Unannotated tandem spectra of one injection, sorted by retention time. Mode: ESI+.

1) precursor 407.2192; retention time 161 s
407.2201 100
105.0709 17
152.0492 11
405.2194 10
121.0631 5
404.2245 5
205.0918 5
198.0973 4
215.1154 4
120.0793 4
154.0691 4
213.0922 4
255.1331 4
137.0467 4
295.1284 3
390.1525 3
285.1439 3
225.1199 3
264.1284 3
267.1317 3
291.1305 3
281.1541 3
103.0549 3
154.0448 3
274.1506 3
388.2083 2
79.0417 2
266.1379 2

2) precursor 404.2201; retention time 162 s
152.0488 100
404.2207 82
105.0688 63
402.2029 30
385.2412 21
384.1976 19
402.2552 18
154.0416 15
179.1198 13
95.0479 12
386.2186 11
133.0879 11
266.0703 11
237.1251 10
345.1693 10
116.0696 10
202.0903 10
287.1692 9
153.0651 9
387.1822 9
237.0710 9
402.1510 9
125.0972 9
135.0224 8
241.2068 8
318.1317 8
283.1885 8
386.1902 8

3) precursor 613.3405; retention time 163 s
613.3397 100
611.3665 6
611.2716 5
537.1466 5
537.3494 4
257.1868 4
184.0719 4
295.1768 3
218.1176 3
610.2336 3
281.1464 3
253.0957 3
145.1077 3
258.1197 3
611.2043 3

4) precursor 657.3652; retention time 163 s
657.3675 100
184.0694 9
287.1371 9
640.3339 7
655.3300 5
637.3760 5
638.2293 4
121.0668 4
655.2878 4
356.1292 4
369.2073 4
654.4102 4
144.1030 4
172.0768 4
278.0927 4

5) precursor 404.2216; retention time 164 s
152.0490 100
404.2212 75
288.1354 16
105.0691 15
402.2067 8
135.0212 8
386.2112 8
225.1222 6
153.0507 5
154.0470 5
144.1034 4
289.1380 3
204.1605 3
232.1106 3
103.0564 3
267.1373 3
372.1962 3
121.0669 3
137.0464 3
285.1444 3
388.2003 2
106.0729 2
95.0848 2
384.2060 2
287.1893 2
402.2505 2
209.1311 2
111.0549 2

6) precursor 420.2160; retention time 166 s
152.0493 100
420.2172 74
288.1369 31
135.0216 6
154.0453 6
388.1903 5
105.0706 3
418.2018 3
153.0515 3
205.0894 3
386.2094 2
289.1412 2
241.1237 2
184.0739 2
290.1363 2
207.0762 2
343.1259 2
257.1537 2
269.1483 1
404.1797 1
151.0720 1
185.1163 1
355.1775 1
389.1937 1
157.0551 1
248.1052 1
258.1343 1
148.0419 1

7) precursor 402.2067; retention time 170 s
152.0492 100
402.2062 68
135.0221 8
400.2513 6
105.0703 6
153.0523 6
170.1167 5
400.2317 5
154.0472 5
217.1576 4
288.1380 4
251.1611 3
107.0839 3
205.0871 3
138.0914 3
114.1293 3
100.1119 3
370.1783 3
161.0961 3
154.1213 3
176.1068 3
185.1629 3
181.1341 2
290.1391 2
355.1918 2
222.0584 2
384.1929 2
204.0457 2

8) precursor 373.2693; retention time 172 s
152.0486 100
354.2207 22
373.2686 20
105.0702 12
100.1112 9
355.2231 6
135.0241 6
153.0485 5
265.0712 5
371.1280 4
154.0461 4
136.0621 4
371.2290 4
371.1967 4
103.0542 3
146.1192 3
297.0923 3
356.2202 3
241.1317 2
258.1093 2
217.0977 2
198.1096 2
357.2301 2
231.1105 2
242.1692 2
148.1108 2
259.1091 2
138.0916 2

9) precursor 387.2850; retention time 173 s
387.2852 100
114.1278 65
160.1347 13
385.2482 8
105.0714 7
152.0470 6
385.2068 6
115.1323 4
138.0941 4
343.1559 3
230.1334 3
385.1497 3
263.1379 3
286.1572 3
170.1167 2
360.2016 2
192.1022 2
136.0631 2
119.0870 2
120.0828 2
161.0712 2
266.1494 2
171.1165 2
190.0731 2
100.1120 2
279.1730 2
371.2095 2
147.0854 2

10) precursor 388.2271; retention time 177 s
152.0489 100
388.2256 37
188.0527 7
153.0516 6
154.0456 4
105.0703 4
135.0222 3
386.2447 3
356.1999 3
138.0916 3
100.1116 2
205.0826 2
109.1018 2
186.1528 2
199.1803 2
370.2166 1
362.2139 1
156.1004 1
204.0476 1
354.2229 1
103.0543 1
130.0638 1
344.1505 1
146.0928 1
149.0629 1
218.0932 1
283.1075 1

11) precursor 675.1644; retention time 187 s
675.1636 100
554.1501 26
543.1245 16
576.1578 12
556.1313 9
557.1378 8
615.1427 8
544.1214 7
555.1509 7
570.1447 6
673.1492 6
542.1548 5
526.1521 5
616.1404 5
597.1375 4
530.1515 4
571.1492 4
415.2437 4
587.1416 4
577.1620 3
672.2584 3
588.1516 3
471.1445 3
617.1512 3
214.0980 3
553.1255 3
545.1284 3
673.2822 2

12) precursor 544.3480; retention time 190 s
544.3489 100
512.3192 27
236.1498 17
137.0581 11
513.3262 9
144.1013 6
134.0984 6
542.3287 5
149.0940 4
170.1138 4
237.1514 3
105.0720 3
231.1718 3
249.1811 3
277.1819 3
514.3185 3
101.1154 3
184.0709 3
151.0721 2
131.0856 2
268.1321 2
348.1854 2
221.1886 2
163.1137 2
204.1792 2
322.1743 2
401.1406 2
165.0903 2

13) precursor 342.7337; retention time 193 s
240.2319 100
241.2341 25
183.1737 4
105.0682 3
115.0846 3
220.1699 3
324.7184 2
340.2344 2
105.0034 2
169.0828 2
206.1512 2
165.1604 2
157.0977 2
223.0905 2
339.2605 2
340.1808 2
144.0848 1
122.0276 1
109.1000 1
134.0974 1
327.1496 1
224.1702 1
132.0789 1
273.1637 1

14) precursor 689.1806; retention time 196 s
689.1818 100
615.1415 25
543.1573 21
554.1487 17
616.1469 14
542.1497 11
557.1729 10
556.1666 10
544.1639 8
555.1517 7
134.0957 6
598.1365 6
574.1456 5
617.1505 5
602.1699 4
209.1296 4
184.0711 4
601.1633 4
630.1662 4
587.1440 4
498.1483 4
500.1727 4
545.1669 3
216.1058 3
525.1562 3
526.1531 3
558.1768 3
633.1475 3

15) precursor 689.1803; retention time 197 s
689.1783 100
615.1412 40
543.1547 25
554.1479 15
544.1559 14
616.1469 13
556.1642 12
557.1703 11
555.1539 8
602.1258 7
598.1353 6
542.1462 6
630.1619 5
623.3373 5
134.0957 5
588.1876 4
105.0685 4
687.4195 4
375.2287 4
499.1675 4
602.1721 3
617.1450 3
558.1650 3
687.3708 3
559.1871 3
587.1445 3
570.1420 3
624.3488 3

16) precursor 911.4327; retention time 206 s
911.4333 100
295.1295 46
517.2737 43
213.0340 38
227.0485 29
617.3078 28
599.2990 28
499.2645 24
581.2874 21
553.2943 16
120.0808 16
563.2798 16
571.3074 15
527.2597 15
600.2999 14
589.3177 13
746.3701 12
223.0171 12
554.2991 12
328.1556 12
518.2743 11
273.0554 11
618.3115 11
747.3702 11
195.0222 11
528.2614 10
601.2945 10
321.2402 10

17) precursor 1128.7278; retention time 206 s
511.3479 100
369.2744 76
1128.7288 67
352.2237 56
512.3497 38
114.1266 33
341.2779 20
370.2793 17
115.0868 11
839.5630 11
489.3072 11
838.5665 10
999.6437 9
631.3842 8
753.5490 8
781.5496 8
353.2275 8
513.3576 8
395.2642 7
219.1142 7
484.3630 7
512.3997 6
413.2777 6
291.1707 6
483.3486 6
282.1772 6
615.3641 6
396.2675 6

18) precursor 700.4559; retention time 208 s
700.4556 100
227.0474 14
405.2208 12
697.2147 12
442.2697 12
440.2596 12
201.0699 12
697.3536 11
684.4588 10
260.1057 10
331.1835 9
407.2334 9
363.2421 9
422.2419 9
682.4354 8
628.4237 8
646.4264 8
189.1588 8
321.2510 7
665.4540 7
425.2552 7
680.4285 7
450.2411 7
184.0738 7
276.2356 6
698.3149 6
664.4311 6
647.4239 6

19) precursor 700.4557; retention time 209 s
700.4564 100
201.0692 19
422.2516 14
407.2399 13
440.2553 11
227.0463 11
423.2328 11
425.2432 10
294.2458 9
184.0795 8
628.4178 7
276.2318 7
682.4422 7
697.3367 7
165.1588 7
698.3206 6
442.2589 6
684.4527 6
244.0735 6
424.2631 6
547.2302 6
698.2299 5
406.2191 5
405.2166 5
683.4534 5
136.1089 5
443.2559 5
331.1888 5

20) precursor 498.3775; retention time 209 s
480.3667 100
481.3678 38
496.3634 19
496.3000 16
482.3743 15
236.1463 13
105.0716 11
498.3783 10
133.1057 10
134.0984 9
226.0892 9
347.1709 9
496.2694 9
341.1340 8
495.2957 7
417.7733 6
105.0365 6
275.1823 6
116.0716 6
159.0831 6
232.1170 6
183.1235 6
184.0670 6
205.1205 6
219.1210 6
327.2536 6
333.2038 5

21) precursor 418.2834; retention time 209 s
418.2829 100
416.2687 32
388.2745 25
105.0684 19
390.2859 10
136.0851 10
252.1345 10
296.2109 9
389.2735 9
106.0735 8
284.2156 7
324.2077 7
215.1176 7
294.1969 6
398.2603 6
386.1110 6
295.1924 5
266.2023 5
285.1960 5
254.1694 4
240.1548 4
144.0758 4

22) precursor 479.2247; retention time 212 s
479.2244 100
477.2874 10
105.0700 8
430.2018 8
301.2132 8
272.1490 7
327.7160 7
114.0947 6
209.1982 6
184.0698 5
175.1116 5
160.0750 5
476.3392 5
221.1228 5
190.0705 5
243.1580 5

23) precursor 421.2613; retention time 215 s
421.2612 100
341.1965 33
419.1906 9
357.2902 8
105.0733 7
405.2097 7
244.1146 7
231.0931 6
119.0837 6
406.2514 5
106.0728 5
351.1840 5
389.2800 5
403.1953 4
358.2923 4
273.2314 4
132.0788 4
101.0607 3
340.2482 3
149.0205 3
267.0722 3
278.0552 3
357.2015 3
138.1221 3
342.1979 3
149.0992 3

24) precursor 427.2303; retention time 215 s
395.2030 100
427.2289 64
396.2071 35
397.2059 15
121.0994 10
425.2615 9
137.0421 8
105.0691 7
425.1872 6
143.0864 5
163.0492 5
209.1214 5
265.1581 5
303.1311 5
148.1075 5

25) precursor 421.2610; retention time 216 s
421.2610 100
341.1965 17
105.0694 14
419.2827 14
176.1442 10
405.2054 8
418.2855 8
273.2322 6
388.2736 6
358.2197 6
235.1603 6
342.2010 5
300.1704 5
300.1346 5
403.2032 5
221.0692 4
246.0860 4
297.1917 4
259.2133 4

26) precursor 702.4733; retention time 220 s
702.4739 100
201.0693 25
407.2362 14
424.2622 13
425.2486 11
442.2728 10
684.4592 8
227.0480 8
630.4286 6
244.0753 6
648.4403 5
276.2323 4
666.4482 4
294.2433 4
685.4642 3
408.2403 3
426.2557 3
443.2720 3
450.2422 3
167.0812 3
468.2523 3
202.0708 3
631.4310 2
649.4406 2
460.2819 2
184.0426 2
189.1627 2
406.2500 2

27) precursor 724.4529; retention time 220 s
724.4540 100
680.4634 30
637.4189 20
681.4658 14
437.2381 12
682.4658 10
702.4706 9
703.4713 8
398.2419 7
438.2440 6
462.2776 6
368.2203 5
662.4568 5
722.4389 5
639.4308 5
638.4253 5
721.4682 4
720.4650 4
593.4507 4
237.0681 4
439.2478 4
463.2747 3
599.4651 3
321.2522 3
351.2572 3
395.2383 3
421.2435 3
721.5424 3

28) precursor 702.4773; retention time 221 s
702.4758 100
201.0701 47
424.2637 34
407.2374 33
425.2508 26
442.2739 25
684.4623 19
227.0484 18
630.4306 16
648.4399 14
294.2429 11
244.0751 11
276.2327 11
450.2426 9
408.2401 8
426.2522 8
685.4635 8
666.4503 7
443.2709 7
631.4336 7
184.0434 6
132.0118 6
649.4432 5
167.0816 5
460.2844 5
202.0714 5
468.2527 4
667.4547 4

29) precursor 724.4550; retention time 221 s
724.4547 100
680.4632 31
637.4213 15
437.2438 12
681.4667 10
462.2762 9
703.4782 6
638.4262 6
480.2867 6
702.4747 5
368.2220 4
682.4598 4
438.2492 4
296.0732 4
446.3018 4
351.2583 4
704.4713 4
358.0733 3
255.0483 3
720.4814 3
115.0857 3
314.0855 3
395.2340 2
662.4498 2
463.2759 2
237.0686 2
201.0672 2
639.4301 2

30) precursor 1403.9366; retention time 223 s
702.4716 100
703.4747 44
684.4626 13
704.4767 12
685.4639 6
666.4531 4
686.4589 3
705.4708 3
724.4431 2
667.4562 1
460.2867 1
668.4725 1
702.2527 1
740.3839 1
1403.9418 1
687.4734 1

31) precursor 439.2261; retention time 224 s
197.0374 100
421.2157 78
439.2247 21
422.2202 21
179.0257 17
205.1220 15
423.2171 14
241.0276 12
198.0272 9
199.0350 8
215.0524 8
219.1370 7
123.1154 6
292.2206 6
105.0733 6
207.1720 5
437.3110 5
180.0282 5
220.1420 5
223.0174 5
219.1703 4
223.1340 4
159.1141 4
242.0270 4
182.0083 3
216.0506 3
339.1936 3
436.3290 3

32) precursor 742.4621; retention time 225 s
742.4633 100
380.2408 17
639.4542 16
287.0803 16
352.2477 14
421.2699 13
393.2747 12
377.2763 11
621.4456 10
115.0845 10
283.1874 8
219.1921 8
321.2507 8
727.4620 8
353.2437 8
467.2693 8
422.2632 8
159.1347 8
640.4510 8
314.0846 7
381.2397 7
399.2529 7
727.5751 7
599.4692 6
485.2779 6
273.0635 6
709.5541 6
464.1300 6

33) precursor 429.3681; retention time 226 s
429.3680 100
105.0703 16
116.0710 16
394.2888 13
370.2916 10
147.0760 9
427.3394 8
117.0693 6
413.3075 6
99.0426 6
119.0825 5

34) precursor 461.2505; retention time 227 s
461.2500 100
458.3566 12
361.1631 9
119.0902 9
361.2094 8
133.0992 8
234.1523 8
459.3590 7
360.1462 6
105.0668 6
184.0749 5

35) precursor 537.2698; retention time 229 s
537.2693 100
311.2548 46
312.2603 14
184.0724 12
104.1084 8
230.9953 7
535.2719 6
121.0669 5
522.3432 5
199.0865 4
144.0712 4

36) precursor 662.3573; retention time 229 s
662.3564 100
659.2526 14
184.0701 11
659.3781 9
645.1500 9
485.1801 8
295.1015 8

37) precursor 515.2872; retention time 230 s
289.2733 100
290.2792 16
271.2607 11
184.0741 10
236.1472 8
513.2836 6
105.0694 5
127.0379 5
109.0269 5
461.2874 5
261.2185 4
498.3731 4
191.0017 4
291.2758 4
139.0399 3
111.1158 3
209.0102 3
333.2193 3
185.0772 3
483.2835 3
496.3754 3
346.2252 3
127.1482 3
121.0656 2
497.3659 2
197.2294 2
438.2089 2
162.1138 2

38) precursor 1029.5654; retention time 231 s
289.2732 100
515.2841 25
290.2753 18
516.2842 9
141.1637 7
271.2634 6
437.1800 4
517.2943 3
954.3199 3

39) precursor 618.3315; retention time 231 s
618.3304 100
540.0054 76
475.9926 44
616.3642 37
455.9842 35
289.2716 33
274.9302 31
415.9720 30
393.9794 30
615.2833 27
477.9879 25
134.0990 20
188.1060 20
413.9779 20
351.9578 19
206.1576 19
184.0747 18
243.1209 18

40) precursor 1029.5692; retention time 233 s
289.2748 100
515.2853 35
290.2762 31
516.2938 9
291.2782 6
517.3022 5
191.0023 5
197.2216 3
127.1513 3
271.2653 3
515.3735 3

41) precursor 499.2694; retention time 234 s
499.2688 100
172.0865 4
497.3232 3
120.0814 3
423.2329 3
497.2437 3
359.2624 3
496.3730 2
377.2424 2
390.2664 2
419.1824 2
346.2194 2
190.0956 2

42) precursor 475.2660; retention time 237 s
475.2653 100
437.2526 18
375.1752 17
177.1264 10
259.1330 10
279.1990 7
438.2497 7
473.3610 7
157.0442 6
121.0978 6
258.1212 6
149.0937 6
219.1372 5
224.1624 5
226.0940 5
257.1142 4
105.0702 4
150.0939 4
473.3876 4
225.1197 4
374.1652 4
135.1234 4
260.1360 4
280.1921 3
359.2313 3
473.2196 3

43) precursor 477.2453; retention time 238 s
477.2441 100
475.2625 30
296.1355 7
393.2211 6
184.0688 6
375.1743 6
259.1293 6
475.3325 5
105.0724 5
394.2381 4

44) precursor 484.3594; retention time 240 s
484.3598 100
397.2914 94
398.2969 32
482.3459 17
381.2974 15
236.1491 10
184.0729 7
382.2942 5
399.2904 5
105.0711 5
237.1512 5
226.0438 4
311.2545 4

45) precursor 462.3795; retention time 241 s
462.3795 100
236.1498 16
430.3527 13
431.3553 5
144.1029 2
248.1480 2
237.1520 2
218.1393 2
162.1111 1
131.0727 1
111.1206 1
432.3555 1
145.1064 1
238.1553 1
130.0838 1
430.4138 1
190.1441 1
132.1028 1

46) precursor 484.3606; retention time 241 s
484.3613 100
397.2898 75
398.2965 16
381.2966 11
399.3000 6
134.0944 5
212.0730 4
188.0516 4
236.1486 4
184.0741 4
371.1870 4
382.2976 3
136.1145 3
105.0715 3
425.2834 2

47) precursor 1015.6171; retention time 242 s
452.3097 100
564.3063 31
453.3123 25
255.1697 20
184.0716 17
505.2297 17
198.1452 10
1015.6034 8
567.2551 7
559.2604 7
434.3014 7
565.3113 6
544.3261 5
542.3118 4

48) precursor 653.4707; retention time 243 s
653.4694 100
184.0737 19
506.2303 14
253.1154 13
411.2814 11
453.2942 11
535.1880 9
329.2685 8
566.2144 7
181.0376 7
105.0706 7
138.0366 6
361.2221 6
454.2993 5
155.0672 5
491.2023 5
239.1010 4
254.1443 4

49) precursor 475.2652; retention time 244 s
475.2675 100
375.1772 13
241.1224 12
259.1316 12
219.1364 9
105.0685 9
301.2112 7
104.1060 7
133.1000 6
472.3076 6
457.2520 6
291.1501 5
457.3278 5

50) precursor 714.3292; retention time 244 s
714.3284 100
168.1012 13
557.2354 9
555.2399 9
556.2366 7
184.0735 7
190.0884 7
218.0941 6
164.1063 6
711.4545 5
148.0527 5
308.2540 5
276.2382 5
482.2613 5
227.0489 5
421.2586 4
184.0454 4
438.1978 4
321.1843 4
424.2589 4
442.2723 4

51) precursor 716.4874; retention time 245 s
714.3276 100
716.4869 98
201.0691 18
425.2446 11
438.2823 10
555.2412 9
421.2516 8
644.4498 8
424.2544 7
244.0746 7
407.2386 7
184.0723 7
699.4809 7
450.2336 7
227.0488 6
456.2906 6
556.2478 6
168.1046 6
381.1276 5
714.4789 5
439.2642 5
426.2532 5
115.0855 5
680.4668 5
167.0814 5
132.0090 4
203.0616 4
188.0485 4

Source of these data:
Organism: Cyanobacteria
Acquired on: maXis
Data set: Cyanobacteria Plate 32 33 34
Tags: cyanobacterial extracts
